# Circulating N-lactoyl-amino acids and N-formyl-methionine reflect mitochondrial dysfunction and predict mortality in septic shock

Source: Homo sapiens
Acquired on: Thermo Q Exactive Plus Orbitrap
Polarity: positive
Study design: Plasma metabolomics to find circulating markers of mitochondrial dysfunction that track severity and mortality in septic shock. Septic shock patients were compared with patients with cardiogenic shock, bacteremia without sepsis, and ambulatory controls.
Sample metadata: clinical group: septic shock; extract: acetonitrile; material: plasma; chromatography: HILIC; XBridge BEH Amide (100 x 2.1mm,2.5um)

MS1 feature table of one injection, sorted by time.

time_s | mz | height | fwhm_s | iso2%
305 | 165.055 | 1.0e6 | 12 | -
305 | 136.076 | 9.8e5 | 13 | -
305 | 391.102 | 9.5e5 | 15 | -
305 | 116.077 | 8.6e5 | 8 | -
305 | 345.129 | 8.2e5 | 7 | -
305 | 211.077 | 7.0e5 | 14 | -
305 | 152.071 | 6.7e5 | 8 | -
305 | 643.379 | 4.3e5 | 5 | -
305 | 567.278 | 4.1e5 | 3 | -
305 | 221.063 | 4.1e5 | 15 | -
305 | 145.097 | 3.7e5 | 7 | -
305 | 395.156 | 3.5e5 | 9 | -
305 | 328.103 | 3.4e5 | 7 | -
305 | 646.320 | 3.3e5 | 5 | -
305 | 418.132 | 3.0e5 | 6 | -
305 | 230.114 | 2.9e5 | 5 | -
305 | 390.106 | 2.6e5 | 15 | -
305 | 302.072 | 2.6e5 | 9 | -
305 | 299.063 | 2.0e5 | 5 | -
305 | 396.149 | 2.0e5 | 9 | -
305 | 187.071 | 1.6e5 | 6 | -
305 | 128.107 | 1.6e5 | 22 | -
305 | 184.047 | 1.4e5 | 13 | -
305 | 146.980 | 1.4e5 | 13 | -
305 | 103.050 | 1.3e5 | 14 | -
305 | 169.058 | 1.1e5 | 9 | -
305 | 217.118 | 1.1e5 | 13 | -
305 | 110.060 | 1.0e5 | 16 | -
305 | 665.314 | 9.6e4 | 6 | -
305 | 246.084 | 8.9e4 | 9 | -
307 | 118.123 | 1.1e6 | 8 | -
307 | 509.163 | 1.1e6 | 5 | -
307 | 295.129 | 8.5e5 | 5 | -
307 | 225.047 | 7.1e5 | 15 | -
307 | 174.087 | 6.9e5 | 19 | -
307 | 504.208 | 6.1e5 | 3 | -
307 | 161.129 | 4.0e5 | 20 | -
307 | 246.108 | 3.6e5 | 6 | -
307 | 123.044 | 3.4e5 | 10 | -
307 | 233.113 | 3.0e5 | 5 | -
307 | 261.088 | 2.9e5 | 7 | -
307 | 114.055 | 2.7e5 | 19 | -
307 | 203.139 | 2.5e5 | 5 | -
307 | 170.079 | 1.9e5 | 12 | -
307 | 249.085 | 1.8e5 | 13 | -
307 | 174.957 | 1.8e5 | 10 | -
307 | 236.095 | 1.7e5 | 3 | -
307 | 241.130 | 1.6e5 | 7 | -
307 | 119.049 | 1.5e5 | 10 | -
307 | 207.098 | 1.3e5 | 6 | -
307 | 305.083 | 1.2e5 | 7 | -
307 | 133.105 | 1.1e5 | 10 | -
307 | 222.043 | 1.0e5 | 7 | -
307 | 104.053 | 1.0e5 | 7 | -
307 | 180.102 | 9.0e4 | 13 | -
307 | 520.190 | 7.6e4 | 5 | -
307 | 161.023 | 7.3e4 | 7 | -
307 | 156.991 | 6.6e4 | 8 | -
307 | 290.076 | 6.3e4 | 9 | -
308 | 142.063 | 1.0e6 | 5 | -
308 | 117.068 | 9.7e5 | 8 | -
308 | 221.113 | 6.0e5 | 6 | -
308 | 243.095 | 5.6e5 | 5 | -
308 | 95.060 | 5.4e5 | 7 | -
308 | 186.076 | 5.0e5 | 6 | -
308 | 150.077 | 4.9e5 | 6 | -
308 | 87.044 | 4.3e5 | 6 | -
308 | 96.068 | 3.8e5 | 7 | -
308 | 331.129 | 3.7e5 | 6 | -
308 | 220.118 | 3.6e5 | 6 | -
308 | 126.055 | 3.6e5 | 8 | -
308 | 201.087 | 1.7e5 | 7 | -
308 | 529.142 | 1.6e5 | 13 | -
308 | 203.103 | 1.2e5 | 13 | -
308 | 608.343 | 1.2e5 | 5 | -
308 | 196.082 | 1.1e5 | 5 | -
308 | 237.087 | 1.1e5 | 5 | -
308 | 82.053 | 1.0e5 | 5 | -
308 | 158.058 | 1.0e5 | 8 | -
308 | 203.073 | 9.9e4 | 10 | -
308 | 303.170 | 8.7e4 | 12 | -
308 | 498.208 | 8.2e4 | 5 | -
308 | 95.049 | 7.3e4 | 10 | -
308 | 205.131 | 6.5e4 | 6 | -
309 | 163.060 | 9.7e5 | 9 | -
309 | 111.055 | 9.2e5 | 14 | -
309 | 119.016 | 9.0e5 | 7 | -
309 | 123.055 | 5.6e5 | 5 | -
309 | 133.061 | 3.0e5 | 5 | -
309 | 115.050 | 2.7e5 | 5 | -
309 | 406.234 | 2.4e5 | 8 | -
309 | 481.218 | 2.3e5 | 9 | -
309 | 81.045 | 1.9e5 | 17 | -
309 | 451.100 | 1.8e5 | 5 | -
309 | 175.071 | 1.3e5 | 5 | -
309 | 96.044 | 1.2e5 | 19 | -
309 | 185.104 | 1.1e5 | 10 | -
309 | 176.953 | 9.1e4 | 7 | -
309 | 82.945 | 8.0e4 | 7 | -
310 | 97.028 | 8.3e5 | 9 | -
310 | 150.058 | 7.9e5 | 10 | -
310 | 127.039 | 7.6e5 | 9 | -
310 | 89.042 | 7.4e5 | 9 | -
310 | 166.086 | 7.3e5 | 20 | -
310 | 161.092 | 6.8e5 | 6 | -
310 | 151.070 | 5.8e5 | 8 | -
310 | 168.096 | 4.4e5 | 12 | -
310 | 102.045 | 3.6e5 | 9 | -
310 | 357.279 | 3.4e5 | 3 | -
310 | 111.020 | 3.3e5 | 8 | -
310 | 169.080 | 3.3e5 | 6 | -
310 | 109.029 | 3.2e5 | 9 | -
310 | 160.025 | 2.5e5 | 8 | -
310 | 84.044 | 2.5e5 | 26 | -
310 | 203.114 | 2.4e5 | 8 | -
310 | 238.074 | 2.4e5 | 5 | -
310 | 80.948 | 2.3e5 | 15 | -
310 | 591.314 | 2.2e5 | 7 | -
310 | 133.059 | 2.0e5 | 7 | -
310 | 133.032 | 2.0e5 | 10 | -
310 | 160.061 | 1.8e5 | 8 | -
310 | 139.988 | 1.7e5 | 19 | -
310 | 184.133 | 1.7e5 | 6 | -
310 | 88.039 | 1.6e5 | 8 | -
310 | 99.044 | 1.6e5 | 8 | -
310 | 395.134 | 1.6e5 | 6 | -
310 | 334.093 | 1.5e5 | 7 | -
310 | 317.098 | 1.4e5 | 7 | -
310 | 267.134 | 1.4e5 | 7 | -
310 | 184.072 | 1.4e5 | 5 | -
310 | 209.031 | 1.2e5 | 9 | -
310 | 81.034 | 1.2e5 | 7 | -
310 | 150.086 | 1.1e5 | 9 | -
310 | 215.983 | 1.1e5 | 8 | -
310 | 229.544 | 1.1e5 | 7 | -
310 | 210.078 | 1.0e5 | 13 | -
310 | 158.045 | 8.9e4 | 5 | -
310 | 408.180 | 8.7e4 | 13 | -
310 | 392.167 | 8.5e4 | 7 | -
310 | 126.091 | 7.3e4 | 18 | -
311 | 162.076 | 1.2e6 | 17 | -
311 | 174.113 | 8.1e5 | 6 | -
311 | 317.056 | 6.0e5 | 14 | -
311 | 248.090 | 5.1e5 | 5 | -
311 | 365.105 | 4.5e5 | 6 | -
311 | 144.066 | 3.7e5 | 15 | -
311 | 120.081 | 3.3e5 | 20 | -
311 | 371.125 | 3.2e5 | 3 | -
311 | 275.021 | 3.1e5 | 5 | -
311 | 458.202 | 2.4e5 | 5 | -
311 | 479.203 | 2.1e5 | 12 | -
311 | 463.158 | 2.1e5 | 5 | -
311 | 370.064 | 1.4e5 | 7 | -
311 | 589.298 | 1.0e5 | 8 | -
311 | 157.068 | 7.2e4 | 9 | -
312 | 254.089 | 6.9e5 | 6 | -
312 | 80.050 | 6.8e5 | 16 | -
312 | 281.113 | 3.7e5 | 3 | -
312 | 209.065 | 2.9e5 | 9 | -
312 | 149.100 | 2.8e5 | 10 | -
312 | 105.068 | 2.6e5 | 5 | -
312 | 371.215 | 2.1e5 | 5 | -
312 | 188.092 | 2.1e5 | 10 | -
312 | 239.106 | 2.1e5 | 12 | -
312 | 284.134 | 1.8e5 | 3 | -
312 | 339.038 | 1.5e5 | 10 | -
312 | 270.156 | 1.5e5 | 8 | -
312 | 258.119 | 1.3e5 | 7 | -
312 | 519.101 | 1.1e5 | 8 | -
312 | 188.071 | 1.0e5 | 15 | -
312 | 180.069 | 1.0e5 | 7 | -
312 | 218.139 | 9.7e4 | 7 | -
312 | 291.119 | 9.1e4 | 12 | -
312 | 272.098 | 8.2e4 | 7 | -
312 | 330.098 | 7.9e4 | 8 | -
312 | 97.040 | 7.7e4 | 21 | -
312 | 214.119 | 6.7e4 | 9 | -
312 | 305.186 | 6.0e4 | 12 | -
314 | 194.118 | 5.8e5 | 41 | -
314 | 283.140 | 4.7e5 | 6 | -
314 | 680.370 | 4.2e5 | 5 | -
314 | 164.092 | 3.9e5 | 7 | -
314 | 197.053 | 3.9e5 | 5 | -
314 | 104.075 | 3.3e5 | 5 | -
314 | 254.100 | 2.2e5 | 6 | -
314 | 179.043 | 2.1e5 | 9 | -
314 | 307.026 | 2.0e5 | 6 | -
314 | 227.084 | 2.0e5 | 12 | -
314 | 285.117 | 1.9e5 | 6 | -
314 | 498.086 | 1.9e5 | 7 | -
314 | 76.039 | 9.8e4 | 7 | -
314 | 224.095 | 8.8e4 | 34 | -
314 | 82.065 | 8.3e4 | 6 | -
315 | 132.077 | 1.2e6 | 6 | -
315 | 189.123 | 9.9e5 | 6 | -
315 | 245.083 | 8.9e5 | 8 | -
315 | 343.064 | 8.6e5 | 5 | -
315 | 130.050 | 3.9e5 | 20 | -
315 | 202.069 | 3.4e5 | 7 | -
315 | 190.107 | 3.1e5 | 8 | -
315 | 191.103 | 2.7e5 | 6 | -
315 | 142.086 | 2.7e5 | 7 | -
315 | 471.261 | 2.6e5 | 7 | -
315 | 85.040 | 2.5e5 | 36 | -
315 | 127.033 | 1.5e5 | 5 | -
315 | 208.118 | 1.4e5 | 5 | -
315 | 321.082 | 1.3e5 | 5 | -
315 | 231.093 | 1.1e5 | 5 | -
315 | 175.119 | 8.0e4 | 8 | -
315 | 418.157 | 7.6e4 | 13 | -
315 | 192.123 | 5.3e4 | 9 | -
316 | 636.344 | 8.7e5 | 5 | -
316 | 308.141 | 8.7e5 | 4 | -
316 | 229.088 | 8.6e5 | 5 | -
316 | 350.154 | 8.6e5 | 6 | -
316 | 127.050 | 8.6e5 | 6 | -
316 | 202.082 | 6.0e5 | 5 | -
316 | 147.076 | 4.8e5 | 17 | -
316 | 156.077 | 4.7e5 | 19 | -
316 | 205.119 | 4.3e5 | 7 | -
316 | 271.093 | 3.8e5 | 5 | -
316 | 332.102 | 3.8e5 | 15 | -
316 | 112.051 | 3.2e5 | 6 | -
316 | 147.113 | 2.1e5 | 12 | -
316 | 281.099 | 1.7e5 | 5 | -
316 | 139.050 | 1.4e5 | 8 | -
316 | 74.060 | 1.2e5 | 75 | -
316 | 161.038 | 1.2e5 | 7 | -
316 | 244.093 | 1.0e5 | 5 | -
316 | 172.097 | 9.2e4 | 12 | -
316 | 136.062 | 7.5e4 | 9 | -
316 | 314.147 | 6.1e4 | 11 | -
317 | 114.066 | 8.2e5 | 24 | -
317 | 215.139 | 7.2e5 | 13 | -
317 | 337.064 | 6.3e5 | 6 | -
317 | 262.129 | 5.6e5 | 5 | -
317 | 285.156 | 5.0e5 | 5 | -
317 | 210.062 | 4.7e5 | 6 | -
317 | 227.103 | 3.5e5 | 6 | -
317 | 245.161 | 3.3e5 | 6 | -
317 | 334.140 | 3.2e5 | 5 | -
317 | 110.071 | 2.6e5 | 9 | -
317 | 208.100 | 2.5e5 | 7 | -
317 | 194.102 | 1.7e5 | 9 | -
317 | 258.109 | 1.7e5 | 5 | -
317 | 162.104 | 1.5e5 | 5 | -
317 | 227.139 | 1.2e5 | 7 | -
317 | 192.102 | 8.3e4 | 9 | -
317 | 90.091 | 7.9e4 | 7 | -
317 | 72.044 | 7.1e4 | 8 | -
317 | 161.100 | 6.4e4 | 7 | -
317 | 113.071 | 5.7e4 | 11 | -
317 | 89.071 | 5.5e4 | 11 | -
317 | 182.092 | 5.0e4 | 11 | -
318 | 120.066 | 8.3e5 | 5 | -
318 | 102.055 | 4.2e5 | 7 | -
318 | 346.222 | 3.3e5 | 6 | -
318 | 267.109 | 3.1e5 | 6 | -
318 | 74.096 | 3.0e5 | 66 | -
318 | 75.055 | 2.0e5 | 22 | -
318 | 213.123 | 1.9e5 | 6 | -
318 | 337.142 | 1.9e5 | 15 | -
318 | 228.098 | 1.7e5 | 6 | -
318 | 216.098 | 1.7e5 | 5 | -
318 | 453.152 | 8.9e4 | 7 | -
318 | 255.145 | 6.4e4 | 5 | -
318 | 130.159 | 5.9e4 | 8 | -
318 | 100.039 | 5.1e4 | 7 | -
319 | 469.245 | 4.6e5 | 7 | -
319 | 233.063 | 4.4e5 | 9 | -
319 | 245.150 | 3.3e5 | 28 | -
319 | 173.056 | 1.9e5 | 5 | -
319 | 178.107 | 8.5e4 | 5 | -
319 | 101.071 | 7.1e4 | 11 | -
319 | 226.155 | 6.6e4 | 5 | -
319 | 82.053 | 6.6e4 | 7 | -
319 | 175.144 | 6.4e4 | 5 | -
319 | 218.114 | 4.7e4 | 6 | -
321 | 125.004 | 1.0e6 | 5 | -
321 | 559.045 | 9.0e5 | 5 | -
321 | 161.092 | 8.4e5 | 5 | -
321 | 119.073 | 8.0e5 | 5 | -
321 | 167.027 | 7.8e5 | 5 | -
321 | 277.089 | 7.3e5 | 5 | -
321 | 126.012 | 5.0e5 | 5 | -
321 | 117.066 | 4.8e5 | 6 | -
321 | 230.186 | 3.9e5 | 9 | -
321 | 93.065 | 3.1e5 | 6 | -
321 | 159.076 | 2.3e5 | 6 | -
321 | 531.182 | 1.5e5 | 5 | -
321 | 170.092 | 1.4e5 | 16 | -
321 | 176.092 | 1.2e5 | 7 | -
321 | 187.144 | 1.2e5 | 6 | -
321 | 76.076 | 1.1e5 | 7 | -
321 | 205.086 | 6.3e4 | 8 | -
321 | 104.992 | 5.5e4 | 9 | -
322 | 273.108 | 7.6e5 | 5 | -
322 | 160.018 | 1.8e5 | 5 | -
322 | 87.046 | 6.8e4 | 18 | -
322 | 190.119 | 6.7e4 | 6 | -
322 | 214.090 | 5.6e4 | 8 | -
323 | 225.047 | 1.1e6 | 5 | -
323 | 630.965 | 7.4e5 | 5 | -
323 | 375.098 | 3.1e5 | 5 | -
323 | 632.962 | 2.2e5 | 5 | -
323 | 203.139 | 1.5e5 | 4 | -
323 | 402.098 | 1.2e5 | 7 | -
323 | 164.128 | 1.1e5 | 9 | -
324 | 158.022 | 5.2e5 | 4 | -
324 | 668.921 | 5.2e5 | 5 | -
324 | 282.903 | 3.6e5 | 8 | -
324 | 481.168 | 3.3e5 | 5 | -
324 | 414.744 | 2.0e5 | 5 | -
324 | 382.860 | 9.3e4 | 6 | -
325 | 244.948 | 6.5e5 | 11 | -
325 | 198.053 | 4.5e5 | 5 | -
325 | 179.982 | 2.4e5 | 6 | -
325 | 279.111 | 2.4e5 | 14 | -
325 | 476.744 | 1.7e5 | 6 | -
325 | 191.982 | 1.4e5 | 6 | -
325 | 378.786 | 1.3e5 | 7 | -
325 | 351.099 | 6.4e4 | 5 | -
326 | 184.074 | 7.3e5 | 5 | -
326 | 267.111 | 5.7e5 | 15 | -
326 | 166.951 | 5.1e5 | 7 | -
326 | 234.928 | 4.1e5 | 8 | -
326 | 176.882 | 3.5e5 | 15 | -
326 | 263.003 | 3.4e5 | 9 | -
326 | 136.993 | 2.8e5 | 14 | -
326 | 169.961 | 2.8e5 | 6 | -
326 | 218.043 | 2.5e5 | 6 | -
326 | 670.717 | 1.9e5 | 8 | -
326 | 148.940 | 1.8e5 | 5 | -
326 | 572.741 | 1.5e5 | 5 | -
326 | 261.144 | 9.9e4 | 7 | -
326 | 235.037 | 8.9e4 | 6 | -
326 | 314.845 | 8.2e4 | 6 | -
328 | 256.982 | 1.2e6 | 6 | -
328 | 472.785 | 9.7e5 | 14 | -
328 | 318.879 | 9.3e5 | 9 | 28
328 | 414.897 | 8.9e5 | 8 | -
328 | 630.781 | 6.3e5 | 14 | -
328 | 112.896 | 6.1e5 | 14 | -
328 | 220.902 | 6.0e5 | 9 | -
328 | 513.054 | 5.9e5 | 5 | -
328 | 532.806 | 5.8e5 | 7 | -
328 | 214.084 | 5.3e5 | 5 | -
328 | 766.713 | 4.8e5 | 12 | -
328 | 512.874 | 4.8e5 | 8 | -
328 | 428.796 | 4.4e5 | 14 | -
328 | 376.825 | 4.4e5 | 12 | -
328 | 668.737 | 4.3e5 | 13 | -
328 | 376.806 | 4.3e5 | 15 | -
328 | 570.762 | 4.2e5 | 7 | -
328 | 274.910 | 4.1e5 | 14 | -
328 | 474.783 | 4.0e5 | 15 | -
328 | 920.756 | 3.6e5 | 5 | -
328 | 586.813 | 3.6e5 | 10 | -
328 | 611.031 | 3.5e5 | 5 | -
328 | 356.855 | 3.1e5 | 12 | -
328 | 608.718 | 2.9e5 | 12 | -
328 | 736.714 | 2.9e5 | 5 | -
328 | 610.851 | 2.8e5 | 6 | -
328 | 637.740 | 2.5e5 | 7 | -
328 | 572.761 | 2.4e5 | 13 | -
328 | 86.909 | 2.4e5 | 15 | -
328 | 706.695 | 2.4e5 | 8 | -
328 | 510.741 | 2.2e5 | 13 | -
328 | 826.774 | 2.0e5 | 8 | -
328 | 416.856 | 2.0e5 | 10 | -
328 | 687.725 | 2.0e5 | 8 | -
328 | 514.873 | 2.0e5 | 9 | -
328 | 624.749 | 1.9e5 | 6 | -
328 | 258.981 | 1.8e5 | 5 | -
328 | 454.832 | 1.8e5 | 6 | -
328 | 590.746 | 1.8e5 | 5 | -
328 | 866.692 | 1.8e5 | 7 | -
328 | 222.900 | 1.4e5 | 12 | -
328 | 124.923 | 1.4e5 | 13 | -
328 | 342.924 | 1.2e5 | 7 | -
328 | 276.908 | 1.2e5 | 6 | -
328 | 212.956 | 1.1e5 | 8 | -
328 | 168.949 | 9.9e4 | 5 | -
328 | 365.088 | 7.8e4 | 5 | -
329 | 486.838 | 1.2e6 | 12 | 41
329 | 532.845 | 1.0e6 | 8 | -
329 | 434.867 | 9.3e5 | 8 | -
329 | 822.780 | 8.7e5 | 6 | -
329 | 630.824 | 8.3e5 | 5 | -
329 | 862.714 | 7.1e5 | 8 | 93
329 | 584.815 | 7.1e5 | 8 | -
329 | 824.778 | 6.5e5 | 6 | -
329 | 960.691 | 6.2e5 | 5 | -
329 | 194.905 | 6.1e5 | 13 | -
329 | 388.861 | 5.0e5 | 12 | -
329 | 962.688 | 4.6e5 | 5 | -
329 | 804.671 | 4.2e5 | 6 | -
329 | 432.851 | 3.9e5 | 13 | -
329 | 294.880 | 3.7e5 | 13 | -
329 | 716.747 | 3.6e5 | 5 | -
